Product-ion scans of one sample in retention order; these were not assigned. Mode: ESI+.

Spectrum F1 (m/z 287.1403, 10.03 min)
**Low** 116.0551,144.0506,159.0439,192.8707,201.0093,220.8742,235.8891,253.9082
**Mid** 115.0512,136.0453,171.0399,172.0415,173.0549,202.0535,210.8817,228.8903
**High** 135.0419,143.0473
**Top** 201.0515

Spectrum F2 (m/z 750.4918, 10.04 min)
**Low** 141.1615,578.5134,605.5250
**Mid** 184.0680,294.2079,606.5510
**Top** 750.4963

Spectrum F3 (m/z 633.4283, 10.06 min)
**Low** 166.0825,621.4072,630.0668
**Mid** 133.0834,177.1076,264.2661,630.3984,630.7373,631.0760
**Top** 633.4257

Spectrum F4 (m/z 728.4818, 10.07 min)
**Low** 339.2878,627.5131,725.5220
**Mid** 133.0817,184.0704
**Top** 728.4797

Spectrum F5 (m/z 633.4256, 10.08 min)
**Low** 264.2681,630.0743,630.4011,630.7297
**Mid** 133.0839,177.1070
**Top** 633.4241

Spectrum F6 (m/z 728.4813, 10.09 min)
**Low** 133.0856,141.1634,272.1893,287.1941,605.5350,627.5335,628.5243,725.4895
**Top** 728.4816

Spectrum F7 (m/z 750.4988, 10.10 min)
**Low** 141.1627,284.8072,693.7662,746.8328
**Mid** 184.0691,605.5448,606.5373
**Top** 750.4965

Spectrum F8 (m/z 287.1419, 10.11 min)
**Low** 116.0554,116.9704,159.0417,233.8916
**Mid** 112.0714,115.9614,117.9534,136.0432,138.0901,144.0496,151.0950,173.0541,202.0540,228.8898,230.8861,238.8748,287.1442
**High** 115.0523,135.0405,143.0456,171.0403
**Top** 201.0507

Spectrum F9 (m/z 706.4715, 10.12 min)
**Low** 177.1102,649.7452,703.1126
**Mid** 133.0845,184.0677,605.5417,606.5482
**Top** 706.4714

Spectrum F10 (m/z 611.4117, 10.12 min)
**Low** 117.0881,133.0836,265.1837,609.7272,609.8738
**Top** 611.4099

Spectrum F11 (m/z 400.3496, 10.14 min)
**Low** 262.2458
**Mid** 103.0527,131.0667,149.0756,184.0691,250.2469,397.4491
**High** 130.0619,148.0710
**Top** 400.3504

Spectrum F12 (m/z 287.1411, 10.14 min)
**Low** 117.9590,136.0456,144.0463,172.0466,192.8662,210.8821,220.8689,230.8834,233.8930,238.8689,246.8985,256.8860,287.1434
**Mid** 115.0521,143.0452,171.0420,173.0562,202.0530,212.8764,228.8878
**High** 135.0407
**Top** 201.0497

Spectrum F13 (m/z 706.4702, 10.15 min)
**Low** 85.0992,141.1624,199.0915,243.1707,605.5289,606.5452,649.4072
**Mid** 133.0833,184.0705
**Top** 706.4720

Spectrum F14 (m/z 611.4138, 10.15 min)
**Low** 236.2311
**Mid** 133.0845
**Top** 611.4121

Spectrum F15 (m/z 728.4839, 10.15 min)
**Low** 133.0812,141.1611,177.1094,605.5323
**Mid** 85.1020,184.0700
**Top** 728.4807

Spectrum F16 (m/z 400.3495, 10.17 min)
**Mid** 103.0510,131.0641,149.0762,184.0694
**High** 130.0626
**Top** 148.0733,400.3498

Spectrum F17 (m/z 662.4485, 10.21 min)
**Low** 221.1615,659.0784
**Mid** 133.0833,659.4308
**Top** 662.4458

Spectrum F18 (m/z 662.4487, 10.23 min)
**Low** 133.0836,141.1602,243.1643,303.1743,659.0854
**Top** 662.4459

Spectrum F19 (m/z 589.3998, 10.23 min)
**Low** 85.0999,133.0849,261.2196,587.5292
**Top** 589.3989

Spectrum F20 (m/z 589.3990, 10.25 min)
**Mid** 558.0042,587.5361,587.8684
**Top** 589.3990

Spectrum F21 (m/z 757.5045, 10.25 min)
**Low** 133.0822,141.1629,177.1092,190.8982,243.1723,272.1914,317.1932,337.2702,389.2146,575.4927,698.1220
**Top** 184.0689,757.5034

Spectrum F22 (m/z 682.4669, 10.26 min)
**High** 85.1015,133.0818,188.0984,228.1691,284.8100,680.4465
**Top** 117.0898,679.4475

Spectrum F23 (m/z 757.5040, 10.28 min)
**Low** 85.1010,102.0659,133.0818,141.1626,155.0934,185.0756,272.1905,291.8502,294.2024,698.4550,733.4665
**Top** 184.0696,757.5010

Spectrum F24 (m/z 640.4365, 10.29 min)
**Low** 141.1622,203.0488
**Top** 640.4319

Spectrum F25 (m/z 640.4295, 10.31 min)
**Low** 133.0828,166.0869,190.8929,264.2671
**Mid** 284.8091
**Top** 640.4292

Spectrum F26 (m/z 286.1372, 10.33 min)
**Low** 116.0534,116.9687,133.9688,172.0436,192.8720,215.8844,229.8886,238.8699
**Mid** 115.0523,143.0448,151.0943,159.0412,171.0406,173.0531,202.0543,210.8759,228.8895,230.8851,233.8951,286.1374
**High** 135.0403
**Top** 201.0507

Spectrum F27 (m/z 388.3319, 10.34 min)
**Low** 238.2442
**Mid** 81.0681,124.9975,185.0752,236.2336
**Top** 184.0693

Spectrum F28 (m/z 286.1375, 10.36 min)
**Low** 116.9686,136.0429,138.0888,144.0482,230.8617,230.8814,233.8956,251.9061
**Mid** 115.0524,115.9599,143.0457,151.0979,159.0405,171.0409,173.0533,202.0553,210.8773,228.8888,238.8741,286.1353
**High** 135.0408
**Top** 201.0503

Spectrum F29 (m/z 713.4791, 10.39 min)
**Low** 89.0606,117.0908,133.0823,141.1602,144.0729
**Top** 713.4756

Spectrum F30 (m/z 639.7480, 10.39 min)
**Low** 264.2652
**Mid** 89.0590,133.0839
**Top** 639.7439

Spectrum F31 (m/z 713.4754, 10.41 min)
**Low** 124.0803,141.1601,199.1998,272.1930,331.2090,654.4197,711.4247
**Mid** 133.0825
**Top** 713.4776

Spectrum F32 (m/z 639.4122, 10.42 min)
**Low** 141.1641,177.1109,265.2681
**Mid** 85.1023,133.0783,264.2633,284.8090,621.4084
**Top** 639.4095

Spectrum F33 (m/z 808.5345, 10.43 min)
**Low** 85.0996,141.1600,185.0722,207.9924,221.1612,228.1649,626.5190,627.5197,628.5295,752.5140
**Mid** 133.0836,146.9766,626.5784,627.5718,750.5649,751.5600
**Top** 184.0693,808.5378

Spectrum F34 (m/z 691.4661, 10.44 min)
**Low** 117.0881,141.1587,184.0721,447.2661,689.4373
**Mid** 133.0826,190.8981,688.1080,689.1180
**High** 688.4449,688.7733
**Top** 691.4634

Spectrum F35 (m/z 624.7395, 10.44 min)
**Low** 455.9774,475.9847,477.9793,558.0088,624.7346
**Mid** 539.9953,623.0196
**Top** 622.0173

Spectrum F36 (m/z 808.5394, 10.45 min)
**Low** 117.0887,124.9983,133.0839,141.1584,146.9788,175.1296,185.0754,186.0726,207.9917,294.2034,403.2225,565.3049,627.5237,751.5065
**Mid** 626.5771,750.5588,751.5645
**Top** 184.0685,808.5358

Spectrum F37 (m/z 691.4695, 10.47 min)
**Low** 133.0857,184.0679,639.7426,689.7776
**Mid** 190.8980,689.1138,689.4497
**High** 688.1095,688.4401,688.7753
**Top** 691.4638

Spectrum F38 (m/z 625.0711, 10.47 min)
**Low** 475.9824,477.9798,558.0097,625.0670
**Mid** 539.9949,623.0201
**Top** 622.0170

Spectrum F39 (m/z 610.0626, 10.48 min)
**Low** 317.1705
**Mid** 133.0827
**Top** 610.0599

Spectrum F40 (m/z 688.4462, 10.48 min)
**Mid** 85.0994,151.0805,190.8977,279.1971,547.4568
**Top** 688.4413

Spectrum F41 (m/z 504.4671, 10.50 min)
**Low** 119.0827,122.0925,125.0931,135.1145,175.1438,219.1669,268.2935,336.3181,338.3688,348.3542,360.3507,366.3604,379.3667,444.4077
**Mid** 121.0996,161.1284,201.1607,376.3820,378.3659,486.4629,487.4605
**Top** 504.4695

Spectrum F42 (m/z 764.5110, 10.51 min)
**Low** 133.0813,146.0872,177.1087,185.0694,250.1795,535.2988,627.5087,761.5595
**High** 184.0678
**Top** 764.5110

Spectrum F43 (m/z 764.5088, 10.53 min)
**Low** 85.1011,89.0572,141.1604,185.0674,221.1624,309.2069,605.5343,761.5865
**Mid** 133.0824
**High** 184.0695
**Top** 764.5110

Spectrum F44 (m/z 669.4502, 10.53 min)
**Low** 85.0996,141.1635,177.1062,284.8050,403.2246,461.2784,610.4033,667.3853,667.4279
**Top** 669.4501

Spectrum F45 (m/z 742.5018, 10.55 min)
**Low** 117.0898,166.0843,177.1055
**Mid** 184.0693,603.5269,605.5413,688.1060,688.4408,688.7737
**Top** 742.4992

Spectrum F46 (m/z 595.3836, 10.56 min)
**Mid** 595.6420
**Top** 595.3793,595.7204

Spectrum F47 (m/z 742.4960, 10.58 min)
**Low** 279.1951,603.5266,688.7836
**Mid** 133.0854,688.1057,688.4418
**Top** 742.4993

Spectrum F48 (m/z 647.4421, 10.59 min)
**Low** 645.4328
**Mid** 133.0833,144.0725
**High** 644.0833,644.7535,645.0856
**Top** 644.4155,647.4388

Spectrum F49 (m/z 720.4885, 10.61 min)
**Low** 365.0984,447.2535,605.5342
**Mid** 133.0818,177.1105,250.1827,717.4630,717.8026,718.1268
**Top** 720.4860

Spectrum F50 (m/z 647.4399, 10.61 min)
**Low** 141.1624,644.2836,645.5112,645.7521
**Mid** 117.0874,273.1819,645.0859,645.4106
**High** 644.0803,644.7513
**Top** 644.4144,647.4370

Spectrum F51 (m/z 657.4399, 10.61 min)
**Top** 85.1007,144.0739,654.4244

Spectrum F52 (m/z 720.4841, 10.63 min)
**Low** 89.0593,117.0871,141.1629,577.5117,605.5392,718.8014
**Mid** 85.1004,133.0827
**Top** 720.4849

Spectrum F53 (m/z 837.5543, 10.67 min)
**Low** 177.1099,207.9937,785.8415,835.6372
**Mid** 184.0691
**Top** 837.5573

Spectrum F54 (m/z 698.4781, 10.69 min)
**Low** 645.0898
**Mid** 117.0884,133.0849,190.8965,199.2025,203.0491,250.1757,365.0965,644.0798,644.4190
**Top** 698.4753

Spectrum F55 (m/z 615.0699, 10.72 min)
**High** 615.4022
**Top** 614.7327,615.0667

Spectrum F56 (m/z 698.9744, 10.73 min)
**Low** 117.0898,141.1613,190.8951,697.4594
**Mid** 177.1076,203.0508,235.1720,365.0976,403.2214,599.4969,644.0811
**Top** 698.9764

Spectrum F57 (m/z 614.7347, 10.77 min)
**Mid** 611.3742
**Top** 614.7319

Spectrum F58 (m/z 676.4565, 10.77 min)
**Mid** 89.0584,144.0731,165.0972,177.1092,417.2424,673.4307
**Top** 676.4611

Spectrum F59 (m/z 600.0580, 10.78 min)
**Mid** 600.3202
**Top** 600.0563,600.3901

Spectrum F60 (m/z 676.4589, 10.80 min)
**Low** 133.0832,177.1117,184.0700
**Mid** 673.4415
**Top** 676.4630

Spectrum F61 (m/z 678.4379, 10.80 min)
**Low** 177.1089,676.1689
**Mid** 675.4364
**Top** 676.4645,678.4407

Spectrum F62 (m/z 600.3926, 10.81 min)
**High** 600.7255
**Top** 600.0563,600.3906

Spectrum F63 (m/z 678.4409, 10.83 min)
**Low** 676.1911
**Mid** 177.1091,675.6738
**Top** 676.4622,678.4394

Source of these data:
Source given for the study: food metagenome
MS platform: maXis
Method: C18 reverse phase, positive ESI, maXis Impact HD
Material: food
Extract: ethanol-water
Data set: GFOP - Food - Plate1-26;28
